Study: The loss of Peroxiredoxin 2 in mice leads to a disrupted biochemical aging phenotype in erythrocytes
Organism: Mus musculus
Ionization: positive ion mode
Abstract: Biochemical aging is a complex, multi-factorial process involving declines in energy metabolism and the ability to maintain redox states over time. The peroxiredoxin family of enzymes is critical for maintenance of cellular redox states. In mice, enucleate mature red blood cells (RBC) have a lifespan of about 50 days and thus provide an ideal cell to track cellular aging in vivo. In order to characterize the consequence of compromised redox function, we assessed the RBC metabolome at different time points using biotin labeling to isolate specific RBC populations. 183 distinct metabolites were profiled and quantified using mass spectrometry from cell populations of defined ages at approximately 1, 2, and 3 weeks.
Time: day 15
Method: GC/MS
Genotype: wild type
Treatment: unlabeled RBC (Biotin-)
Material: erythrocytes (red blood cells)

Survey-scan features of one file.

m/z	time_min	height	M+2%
133.1	12.70	8.1e4	-
193.0	12.70	7.1e4	-
341.1	12.71	9.2e4	-
315.1	12.71	8.2e4	-
318.2	12.72	1.1e5	-
281.0	12.73	1.4e5	-
282.2	12.73	7.7e4	-
55.0	12.75	6.7e4	-
91.0	12.75	6.4e4	-
93.2	12.77	9.1e4	-
97.1	12.77	6.2e4	-
72.3	12.78	9.5e4	-
192.8	12.78	7.2e4	-
148.1	12.80	8.4e4	-
299.2	12.82	7.8e4	-
206.2	12.82	9.7e4	-
149.1	12.84	6.9e4	-
190.8	12.84	6.3e4	-
245.2	12.86	1.5e5	13
204.1	12.86	1.1e5	-
205.2	12.86	7.4e4	-
177.1	12.86	6.4e4	-
282.1	12.87	6.6e4	-
341.1	12.87	9.1e4	-
283.2	12.87	8.7e4	-
174.2	12.87	6.2e4	-
205.6	12.87	6.2e4	-
191.1	12.88	1.2e5	-
221.2	12.89	7.6e4	-
206.2	12.91	1.2e5	-
77.1	12.91	9.5e4	-
148.1	12.91	7.0e4	-
74.5	12.93	9.3e4	-
280.8	12.93	1.4e5	-
146.4	12.97	8.4e4	-
206.3	12.98	7.5e4	-
299.2	13.00	1.0e5	-
135.2	13.00	8.4e4	-
55.1	13.00	6.4e4	-
135.2	13.02	6.6e4	-
95.4	13.03	6.8e4	-
280.6	13.04	9.1e4	-
72.4	13.04	8.0e4	-
86.2	13.05	7.2e4	-
299.1	13.05	8.7e4	-
191.7	13.06	6.1e4	-
90.4	13.07	8.0e4	-
72.1	13.07	6.8e4	-
117.5	13.07	6.4e4	-
55.1	13.07	3.1e5	-
105.0	13.07	3.1e5	-
119.1	13.07	1.9e5	-
56.2	13.07	1.5e5	-
329.5	13.07	1.1e5	-
103.0	13.07	1.0e5	-
106.1	13.07	9.3e4	-
134.2	13.07	8.1e4	-
79.2	13.07	7.5e4	-
65.2	13.07	7.4e4	-
89.3	13.07	7.3e4	-
132.2	13.07	7.0e4	-
104.1	13.07	2.4e5	-
117.1	13.07	1.7e5	-
78.1	13.07	1.5e5	-
69.0	13.07	1.4e5	-
95.0	13.07	9.1e4	-
85.2	13.07	8.7e4	-
282.1	13.07	8.4e4	-
148.1	13.08	8.0e4	-
295.3	13.09	6.4e4	-
372.3	13.09	7.4e4	-
149.1	13.11	1.4e5	-
148.5	13.11	7.7e4	-
70.0	13.11	6.4e4	-
73.2	13.12	2.6e5	-
57.2	13.12	8.4e4	-
77.0	13.12	6.9e4	-
343.0	13.12	6.3e4	-
206.5	13.14	1.8e5	-
341.2	13.15	9.3e4	-
209.1	13.15	1.0e5	-
67.0	13.17	6.9e4	-
68.9	13.17	6.2e4	-
131.2	13.17	6.1e4	-
148.1	13.19	7.7e4	-
55.1	13.19	7.3e4	-
66.2	13.19	9.8e4	-
117.2	13.19	8.0e4	-
96.4	13.19	6.3e4	-
206.1	13.20	1.1e5	-
135.1	13.20	6.4e4	-
146.4	13.20	6.9e4	-
191.1	13.21	1.0e5	-
282.2	13.21	8.3e4	-
299.2	13.21	7.1e4	-
96.1	13.22	9.8e4	-
341.2	13.22	7.4e4	-
72.2	13.24	7.6e4	-
77.0	13.24	9.5e4	-
282.1	13.24	9.4e4	-
69.1	13.25	1.0e5	-
74.2	13.25	1.0e5	-
221.2	13.26	9.7e4	-
253.2	13.26	6.8e4	-
205.9	13.26	6.6e4	-
355.1	13.26	8.5e4	-
283.2	13.26	6.4e4	-
148.2	13.26	8.8e4	-
133.1	13.28	9.6e4	-
146.2	13.29	7.3e4	-
95.0	13.30	6.5e4	-
145.3	13.30	6.3e4	-
193.3	13.31	8.0e4	-
206.4	13.31	9.8e4	-
299.1	13.31	9.5e4	-
84.2	13.31	6.3e4	-
206.0	13.33	9.3e4	-
193.1	13.33	9.2e4	-
267.2	13.33	7.3e4	-
428.8	13.34	6.3e4	-
206.6	13.34	1.8e5	-
190.6	13.35	7.5e4	-
128.1	13.37	7.4e4	-
273.3	13.37	7.1e4	-
205.3	13.37	1.0e5	-
132.3	13.37	9.1e4	-
186.1	13.37	7.9e4	-
299.1	13.38	1.2e5	-
71.6	13.38	6.4e4	-
96.1	13.38	9.7e4	-
146.3	13.38	7.1e4	-
74.7	13.39	1.5e5	-
72.5	13.41	1.6e5	-
206.2	13.41	1.1e5	-
149.1	13.42	7.0e4	-
265.0	13.43	6.5e4	-
299.2	13.43	1.3e5	-
192.1	13.43	6.7e4	-
341.1	13.44	1.5e5	-
96.0	13.46	9.0e4	-
282.2	13.46	1.1e5	-
72.1	13.46	8.1e4	-
71.1	13.46	7.5e4	-
280.4	13.46	7.3e4	-
95.1	13.46	6.6e4	-
355.1	13.48	1.2e5	-
117.2	13.48	8.4e4	-
133.0	13.48	1.5e5	-
340.9	13.50	1.4e5	-
74.2	13.50	8.2e4	-
343.0	13.50	7.2e4	-
205.2	13.50	6.6e4	-
133.3	13.51	7.0e4	-
72.2	13.51	1.2e5	-
299.3	13.52	8.6e4	-
148.1	13.52	7.5e4	-
429.2	13.54	6.7e4	-
206.5	13.55	2.5e5	-
146.4	13.55	8.7e4	-
193.0	13.56	1.0e5	-
340.9	13.56	1.1e5	-
205.2	13.56	7.4e4	-
327.1	13.58	7.8e4	-
221.1	13.59	1.3e5	-
192.4	13.59	7.1e4	-
221.3	13.60	1.1e5	-
355.3	13.60	8.6e4	-
415.1	13.60	8.2e4	-
133.2	13.61	7.8e4	-
146.3	13.61	6.8e4	-
283.2	13.62	7.3e4	-
69.1	13.62	6.3e4	-
95.9	13.62	9.6e4	-
55.2	13.64	7.3e4	-
131.2	13.64	6.2e4	-
96.6	13.64	7.7e4	-
149.2	13.65	6.8e4	-
206.4	13.66	2.0e5	-
96.2	13.66	1.1e5	-
342.3	13.66	9.0e4	-
429.1	13.66	7.0e4	-
134.1	13.66	6.8e4	-
146.5	13.67	1.2e5	-
190.7	13.67	1.0e5	-
145.5	13.67	6.9e4	-
205.5	13.68	8.6e4	-
415.1	13.68	6.6e4	-
205.9	13.69	9.3e4	-
192.0	13.69	7.4e4	-
149.1	13.69	6.7e4	-
131.3	13.70	6.5e4	-
377.1	13.70	6.5e4	-
299.0	13.71	9.0e4	-
327.1	13.71	8.1e4	-
133.3	13.71	1.1e5	-
280.3	13.71	7.9e4	-
221.1	13.72	1.0e5	-
192.4	13.72	7.4e4	-
72.6	13.73	2.2e5	-
93.2	13.74	6.2e4	-
